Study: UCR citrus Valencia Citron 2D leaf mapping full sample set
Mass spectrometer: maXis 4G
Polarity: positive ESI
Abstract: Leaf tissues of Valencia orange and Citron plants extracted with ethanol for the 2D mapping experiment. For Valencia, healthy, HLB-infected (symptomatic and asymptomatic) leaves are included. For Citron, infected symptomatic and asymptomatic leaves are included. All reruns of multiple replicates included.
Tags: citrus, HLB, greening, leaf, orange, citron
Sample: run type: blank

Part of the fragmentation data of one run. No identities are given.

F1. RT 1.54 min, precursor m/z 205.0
(87.0 15)
(89.9 10)
(117.0 9)
(120.0 12)
(122.0 100)
(124.0 33)
(134.0 9)
(137.0 8)
(140.9 5)
(145.0 8)
(145.9 12)
(148.1 15)
(154.0 12)
(161.0 9)
(164.0 10)
(165.0 11)
(165.5 12)
(181.0 26)
(182.0 21)
(183.0 9)
(183.0 18)
(184.0 12)
(192.9 15)
(193.0 8)
(197.0 15)
(205.0 32)

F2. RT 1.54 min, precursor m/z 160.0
(88.9 20)
(89.6 6)
(98.0 13)
(100.9 5)
(102.0 8)
(106.9 14)
(107.9 5)
(111.9 7)
(113.0 9)
(114.0 33)
(118.0 9)
(118.9 6)
(118.9 17)
(124.9 7)
(126.0 9)
(127.0 6)
(128.9 4)
(131.0 30)
(131.5 4)
(132.0 12)
(133.0 5)
(137.0 8)
(141.1 9)
(141.1 6)
(142.0 32)
(147.0 12)
(148.0 10)
(149.0 24)
(150.0 8)
(151.0 6)
(153.0 7)
(154.0 5)
(155.0 9)
(160.0 100)
(160.2 6)

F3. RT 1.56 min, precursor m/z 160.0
(90.9 5)
(98.0 6)
(109.0 7)
(114.0 8)
(115.0 4)
(116.0 4)
(118.9 3)
(119.0 4)
(129.0 15)
(131.0 5)
(132.0 10)
(132.0 8)
(132.5 6)
(133.9 8)
(140.0 4)
(141.9 4)
(142.0 26)
(143.0 12)
(149.0 11)
(151.0 4)
(154.0 9)
(160.0 100)

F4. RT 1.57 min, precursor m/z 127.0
(81.0 9)
(84.9 10)
(85.0 12)
(96.1 5)
(109.0 21)
(113.0 8)
(114.5 13)
(117.0 9)
(124.5 11)
(126.9 12)
(127.0 100)
(127.1 9)

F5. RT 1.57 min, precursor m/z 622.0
(146.0 9)
(180.0 5)
(189.0 4)
(212.9 4)
(222.9 5)
(227.9 4)
(228.0 6)
(228.9 3)
(228.9 4)
(243.9 3)
(254.9 3)
(265.9 6)
(266.9 4)
(267.9 5)
(285.9 8)
(287.9 3)
(309.9 8)
(311.9 5)
(312.0 4)
(331.9 7)
(336.3 4)
(337.7 5)
(354.9 4)
(381.8 3)
(412.0 3)
(417.0 5)
(423.7 6)
(434.8 4)
(474.9 4)
(477.0 3)
(478.0 5)
(495.0 4)
(540.0 12)
(558.0 5)
(573.9 5)
(622.0 100)

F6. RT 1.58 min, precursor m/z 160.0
(75.0 4)
(88.9 5)
(90.0 13)
(90.9 5)
(95.1 7)
(98.0 5)
(102.0 4)
(109.0 4)
(113.0 3)
(114.0 12)
(115.0 5)
(116.0 6)
(116.5 6)
(118.9 4)
(125.0 6)
(128.9 6)
(129.0 5)
(131.0 9)
(132.0 12)
(133.0 5)
(133.9 4)
(134.0 4)
(140.5 7)
(142.0 15)
(143.0 5)
(143.1 5)
(149.0 6)
(154.0 12)
(160.0 100)

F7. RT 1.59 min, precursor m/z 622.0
(161.0 3)
(185.0 3)
(228.9 5)
(242.9 6)
(246.9 3)
(247.9 5)
(259.0 3)
(268.9 4)
(270.9 4)
(274.9 4)
(311.9 4)
(312.0 4)
(332.0 7)
(334.9 4)
(343.0 5)
(346.9 3)
(359.1 4)
(369.1 4)
(394.0 6)
(394.0 4)
(397.2 4)
(435.0 3)
(435.2 4)
(437.8 4)
(446.5 4)
(456.0 3)
(458.0 3)
(505.8 4)
(522.2 3)
(524.3 6)
(540.0 13)
(540.1 3)
(583.2 3)
(620.2 4)
(621.8 3)
(622.0 100)

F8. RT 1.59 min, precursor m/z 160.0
(90.9 10)
(95.1 8)
(102.0 9)
(114.0 5)
(114.9 11)
(115.0 8)
(117.0 8)
(117.9 5)
(120.5 9)
(125.0 8)
(131.0 19)
(132.9 5)
(136.0 17)
(141.1 11)
(142.0 55)
(154.0 8)
(154.9 10)
(160.0 100)
(160.1 9)

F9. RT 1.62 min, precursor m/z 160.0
(98.0 5)
(99.9 9)
(100.9 6)
(100.9 10)
(106.9 7)
(109.1 8)
(114.0 5)
(114.9 8)
(116.0 5)
(116.0 9)
(127.1 7)
(129.0 5)
(131.0 10)
(132.0 10)
(133.0 13)
(134.0 10)
(134.0 12)
(135.0 7)
(142.0 32)
(147.0 12)
(147.9 11)
(149.0 9)
(154.0 10)
(160.0 100)

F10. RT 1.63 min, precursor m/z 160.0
(91.0 6)
(95.1 7)
(97.0 5)
(98.0 6)
(98.0 8)
(106.9 5)
(109.0 4)
(113.0 6)
(113.0 8)
(114.0 21)
(115.0 7)
(116.0 5)
(117.0 5)
(118.9 8)
(119.9 7)
(120.9 4)
(122.0 3)
(125.0 5)
(125.0 6)
(126.0 5)
(131.0 13)
(132.0 5)
(134.0 6)
(136.5 8)
(137.0 20)
(141.0 4)
(142.0 18)
(143.0 6)
(150.0 4)
(150.0 8)
(151.0 5)
(154.0 16)
(160.0 100)

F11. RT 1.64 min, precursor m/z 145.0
(122.0 100)
(123.0 4)
(124.0 3)
(132.0 16)
(145.0 75)

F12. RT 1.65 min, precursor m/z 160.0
(90.0 17)
(90.9 8)
(91.9 5)
(93.0 5)
(106.9 17)
(114.0 23)
(116.0 7)
(117.9 8)
(122.0 7)
(126.0 5)
(129.0 15)
(130.9 4)
(131.0 7)
(131.6 6)
(132.0 5)
(133.3 4)
(134.0 6)
(137.0 19)
(142.0 32)
(146.9 5)
(149.0 11)
(151.0 8)
(160.0 100)

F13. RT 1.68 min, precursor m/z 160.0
(90.9 28)
(91.1 9)
(97.0 12)
(98.0 21)
(105.9 8)
(106.9 10)
(107.9 9)
(114.0 36)
(116.0 8)
(125.0 17)
(125.0 14)
(130.0 13)
(131.0 9)
(132.0 14)
(134.0 6)
(135.9 8)
(137.0 5)
(141.1 6)
(142.0 48)
(143.1 5)
(149.0 10)
(149.0 19)
(150.0 10)
(160.0 100)

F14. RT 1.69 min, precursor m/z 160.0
(89.9 7)
(90.9 6)
(91.9 5)
(98.0 3)
(100.9 5)
(109.0 5)
(114.0 9)
(116.0 6)
(121.0 5)
(128.0 5)
(128.9 10)
(130.0 3)
(132.0 21)
(134.0 4)
(136.0 5)
(137.0 8)
(142.0 35)
(143.0 6)
(148.0 7)
(149.0 7)
(160.0 100)

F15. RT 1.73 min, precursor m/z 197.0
(85.0 8)
(85.9 10)
(108.0 10)
(112.0 9)
(132.0 9)
(133.0 10)
(139.1 10)
(143.0 9)
(147.1 13)
(149.9 9)
(150.0 7)
(151.9 11)
(155.0 7)
(155.9 9)
(156.0 28)
(157.0 12)
(158.0 8)
(168.0 9)
(168.9 10)
(170.0 7)
(170.9 5)
(173.0 7)
(173.0 6)
(173.9 9)
(174.0 100)
(187.3 6)
(192.0 4)
(196.9 8)

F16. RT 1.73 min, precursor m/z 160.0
(89.0 5)
(89.9 10)
(90.0 8)
(90.9 9)
(114.0 6)
(115.5 10)
(118.9 5)
(128.5 7)
(128.9 20)
(132.0 27)
(133.0 7)
(135.9 8)
(137.0 8)
(141.0 5)
(141.1 8)
(142.0 9)
(142.9 6)
(143.0 12)
(144.0 5)
(144.1 9)
(147.0 5)
(149.0 14)
(151.0 8)
(154.0 9)
(160.0 100)
(160.1 7)

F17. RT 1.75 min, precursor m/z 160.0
(81.1 6)
(89.9 11)
(90.9 15)
(97.0 7)
(101.9 3)
(103.0 7)
(106.9 7)
(108.0 5)
(109.0 8)
(114.0 31)
(116.0 5)
(117.9 13)
(118.0 5)
(118.9 5)
(120.5 9)
(134.0 9)
(137.0 12)
(141.0 9)
(141.0 5)
(142.0 39)
(143.0 9)
(149.0 11)
(160.0 100)

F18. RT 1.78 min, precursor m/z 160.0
(88.9 6)
(89.9 5)
(90.0 7)
(90.9 8)
(91.9 7)
(96.9 5)
(99.0 5)
(100.0 6)
(107.9 7)
(108.0 7)
(108.9 9)
(111.9 7)
(114.0 5)
(122.0 5)
(125.0 4)
(129.0 15)
(130.0 6)
(131.0 10)
(132.0 21)
(142.0 84)
(142.0 5)
(147.0 9)
(149.0 6)
(149.0 8)
(151.0 7)
(160.0 100)

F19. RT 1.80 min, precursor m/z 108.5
(86.0 5)
(87.0 30)
(90.8 4)
(90.9 10)
(95.0 20)
(96.0 25)
(97.5 17)
(98.0 9)
(98.1 5)
(98.5 100)
(99.0 3)
(105.0 8)
(106.5 5)
(107.0 5)
(108.9 4)

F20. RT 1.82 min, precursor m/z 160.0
(89.9 5)
(90.9 22)
(97.0 9)
(106.9 3)
(111.9 5)
(113.0 4)
(113.9 6)
(114.0 5)
(116.0 12)
(118.9 6)
(122.0 5)
(129.0 7)
(131.0 4)
(131.1 7)
(132.0 6)
(136.0 12)
(136.9 5)
(137.6 8)
(138.0 5)
(139.2 6)
(142.0 36)
(143.0 4)
(143.1 10)
(147.0 6)
(149.0 11)
(151.0 5)
(152.0 6)
(153.9 7)
(160.0 100)

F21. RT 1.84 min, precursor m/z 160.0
(85.1 12)
(88.9 13)
(90.9 20)
(97.0 8)
(98.0 9)
(99.0 10)
(99.9 6)
(106.9 9)
(107.9 6)
(114.0 16)
(117.0 10)
(117.9 9)
(125.1 11)
(132.0 30)
(136.0 9)
(136.9 7)
(137.0 8)
(137.9 10)
(142.0 11)
(145.0 9)
(147.0 8)
(149.0 22)
(154.0 9)
(156.2 5)
(159.9 6)
(160.0 100)
(160.0 10)

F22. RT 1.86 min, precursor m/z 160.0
(87.9 7)
(88.9 4)
(90.9 8)
(100.1 7)
(103.0 9)
(107.0 14)
(114.0 7)
(114.1 13)
(115.0 9)
(118.9 6)
(119.9 9)
(120.0 9)
(122.0 10)
(128.9 17)
(130.0 8)
(131.0 24)
(136.0 8)
(137.9 7)
(142.0 45)
(145.0 8)
(147.0 6)
(147.2 6)
(151.0 8)
(160.0 100)

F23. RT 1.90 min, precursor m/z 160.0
(89.9 6)
(90.9 8)
(90.9 12)
(98.0 14)
(99.0 5)
(99.1 4)
(114.0 22)
(114.1 11)
(116.0 8)
(118.9 7)
(119.9 5)
(129.0 11)
(132.0 12)
(134.0 6)
(136.0 7)
(136.0 5)
(136.9 9)
(142.0 60)
(147.9 6)
(148.0 9)
(149.0 4)
(151.0 10)
(160.0 100)

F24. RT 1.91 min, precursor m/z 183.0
(90.9 7)
(98.0 3)
(114.0 7)
(131.0 2)
(132.0 3)
(142.0 40)
(143.0 3)
(149.0 2)
(159.0 3)
(160.0 100)
(161.0 6)
(178.0 14)

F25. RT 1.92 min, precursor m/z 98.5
(86.9 3)
(87.0 50)
(88.5 2)
(89.0 2)
(89.5 5)
(89.5 2)
(90.9 5)
(95.0 10)
(96.0 33)
(96.5 3)
(98.5 100)

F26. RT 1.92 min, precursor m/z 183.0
(88.9 4)
(90.9 11)
(98.0 6)
(100.9 3)
(109.0 3)
(114.0 18)
(118.9 2)
(131.0 6)
(132.0 9)
(137.0 3)
(141.0 4)
(142.0 57)
(143.0 4)
(149.0 3)
(159.0 3)
(160.0 100)
(161.0 9)
(178.0 13)
(183.0 4)

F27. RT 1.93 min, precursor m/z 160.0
(85.0 6)
(90.9 16)
(92.7 2)
(98.0 4)
(108.0 12)
(109.0 5)
(114.0 23)
(116.0 3)
(118.9 4)
(126.0 5)
(128.0 2)
(128.0 10)
(131.0 6)
(132.0 10)
(133.0 4)
(133.0 5)
(135.0 2)
(137.0 4)
(138.0 5)
(142.0 42)
(143.0 4)
(146.9 2)
(147.0 3)
(148.0 7)
(149.0 11)
(150.0 3)
(153.9 9)
(160.0 100)

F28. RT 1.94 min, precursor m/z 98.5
(78.0 9)
(78.0 3)
(78.5 3)
(80.9 1)
(81.0 3)
(86.5 2)
(87.0 35)
(87.1 3)
(87.5 5)
(89.5 3)
(93.7 3)
(95.0 6)
(95.5 7)
(96.0 47)
(97.0 6)
(98.5 6)
(98.5 100)

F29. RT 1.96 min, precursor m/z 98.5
(78.0 11)
(87.0 38)
(87.1 2)
(87.5 4)
(89.5 4)
(90.0 3)
(95.0 3)
(96.0 65)
(96.1 2)
(96.2 2)
(96.2 1)
(96.5 5)
(98.5 100)

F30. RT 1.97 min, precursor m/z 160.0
(75.0 22)
(88.9 10)
(90.9 7)
(98.0 17)
(99.0 10)
(103.0 8)
(114.0 28)
(116.0 6)
(116.9 11)
(118.9 8)
(129.0 6)
(131.0 5)
(132.0 38)
(135.9 15)
(137.0 14)
(137.0 10)
(141.9 14)
(142.0 47)
(143.0 22)
(149.0 6)
(160.0 100)

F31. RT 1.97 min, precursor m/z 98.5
(78.0 8)
(78.5 4)
(86.0 9)
(87.0 77)
(87.5 7)
(95.0 8)
(95.5 7)
(96.0 44)
(96.5 5)
(98.5 100)

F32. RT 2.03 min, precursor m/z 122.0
(80.9 5)
(89.9 4)
(94.1 4)
(99.9 3)
(109.0 3)
(110.5 4)
(114.0 8)
(118.5 17)
(122.0 100)
(122.0 5)
(122.1 5)

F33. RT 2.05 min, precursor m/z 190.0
(104.0 2)
(106.0 18)
(106.0 4)
(114.0 3)
(122.0 100)
(123.9 3)
(124.0 19)
(125.0 2)
(131.0 3)
(132.0 17)
(137.0 3)
(140.9 2)
(143.0 3)
(145.0 36)
(146.0 2)
(147.0 7)
(149.0 31)
(150.0 37)
(150.9 8)
(151.9 2)
(153.0 3)
(156.0 3)
(163.9 2)
(164.0 2)
(166.0 3)
(167.0 58)
(168.0 56)
(168.1 3)
(170.2 3)
(181.0 3)
(182.6 2)
(186.0 3)
(190.1 3)

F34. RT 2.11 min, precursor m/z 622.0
(169.0 3)
(171.9 3)
(183.0 3)
(186.0 3)
(188.0 4)
(204.0 3)
(205.0 4)
(245.9 3)
(246.9 5)
(250.9 6)
(254.9 4)
(262.9 3)
(268.0 5)
(269.0 3)
(269.9 4)
(286.0 3)
(288.0 5)
(289.9 3)
(340.9 3)
(356.8 3)
(373.1 3)
(386.8 3)
(393.0 3)
(394.0 3)
(394.3 5)
(395.0 2)
(416.0 5)
(456.0 2)
(470.8 4)
(476.0 3)
(478.0 3)
(509.9 4)
(540.0 14)
(541.0 5)
(622.0 100)
(622.3 3)

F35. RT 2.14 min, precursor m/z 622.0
(89.1 5)
(147.0 6)
(212.9 6)
(223.9 5)
(226.9 5)
(245.9 8)
(245.9 8)
(246.9 5)
(265.9 5)
(271.0 6)
(286.0 5)
(288.9 6)
(289.9 7)
(309.0 5)
(326.8 8)
(334.0 7)
(338.9 4)
(347.0 6)
(350.9 5)
(390.8 5)
(394.0 19)
(412.0 5)
(413.8 5)
(419.1 5)
(426.8 5)
(465.7 4)
(476.0 11)
(476.3 6)
(478.0 7)
(540.0 7)
(540.8 4)
(546.8 4)
(557.4 5)
(558.0 7)
(621.9 4)
(622.0 100)

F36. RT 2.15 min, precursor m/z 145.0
(122.0 100)
(123.0 3)
(124.0 3)
(132.0 15)
(134.0 3)
(145.0 69)

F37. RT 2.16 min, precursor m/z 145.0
(122.0 100)
(124.0 4)
(132.0 10)
(133.0 3)
(134.0 3)
(144.9 2)
(145.0 52)

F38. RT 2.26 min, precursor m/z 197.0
(99.0 7)
(112.0 15)
(130.0 22)
(132.0 7)
(133.0 11)
(151.0 10)
(153.0 8)
(153.0 9)
(156.0 42)
(158.0 11)
(169.0 10)
(174.0 100)
(175.0 6)
(192.0 5)
(196.9 8)
(197.0 11)
(197.1 5)

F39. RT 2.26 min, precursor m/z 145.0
(122.0 100)
(123.0 5)
(124.0 11)
(132.0 12)
(145.0 66)

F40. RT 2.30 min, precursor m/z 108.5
(80.9 4)
(86.5 4)
(87.0 25)
(87.0 5)
(87.1 5)
(89.5 4)
(89.9 3)
(96.0 7)
(97.5 32)
(98.5 100)
(98.9 7)
(99.0 2)
(99.5 2)
(99.9 7)
(105.0 6)
